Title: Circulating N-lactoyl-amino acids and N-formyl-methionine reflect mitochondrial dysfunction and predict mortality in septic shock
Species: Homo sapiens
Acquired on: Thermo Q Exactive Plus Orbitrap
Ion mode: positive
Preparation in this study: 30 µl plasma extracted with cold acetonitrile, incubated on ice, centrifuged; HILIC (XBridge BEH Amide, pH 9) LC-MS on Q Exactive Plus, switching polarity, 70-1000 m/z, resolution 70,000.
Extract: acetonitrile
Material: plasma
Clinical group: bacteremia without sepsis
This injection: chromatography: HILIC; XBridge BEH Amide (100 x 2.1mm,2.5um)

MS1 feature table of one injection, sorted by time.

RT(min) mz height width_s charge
6.21 333.956 4.7e5 25 -
6.21 624.930 4.6e5 18 -
6.21 679.515 4.3e5 7 -
6.21 684.925 4.2e5 16 -
6.21 186.908 4.2e5 13 -
6.21 720.517 4.1e5 9 -
6.21 802.519 3.8e5 7 -
6.21 251.952 3.8e5 32 -
6.21 937.503 3.7e5 6 -
6.21 669.959 3.6e5 7 -
6.21 555.000 3.2e5 29 -
6.21 534.975 2.9e5 9 -
6.21 434.984 2.8e5 28 -
6.21 844.882 2.7e5 6 -
6.21 360.946 2.7e5 24 -
6.21 87.749 2.4e5 30 -
6.21 71.658 2.4e5 17 -
6.21 444.985 2.3e5 6 -
6.21 128.970 2.3e5 16 -
6.21 253.974 1.8e5 8 -
6.21 122.964 1.6e5 11 -
6.22 943.924 7.7e5 15 -
6.22 908.484 7.3e5 6 -
6.22 602.922 6.5e5 18 -
6.22 914.903 6.5e5 20 -
6.22 768.439 6.5e5 24 2
6.22 920.465 6.2e5 7 -
6.22 728.915 5.9e5 22 -
6.22 469.448 5.6e5 9 2
6.22 810.917 4.5e5 21 -
6.22 891.443 4.2e5 17 -
6.22 505.983 3.3e5 7 -
6.22 415.959 3.2e5 28 -
6.22 694.987 3.1e5 5 -
6.22 788.935 2.5e5 20 -
6.22 598.991 2.4e5 7 -
6.22 80.769 1.7e5 9 -
6.24 791.898 6.7e5 20 -
6.24 460.924 5.7e5 18 -
6.24 378.921 4.2e5 20 -
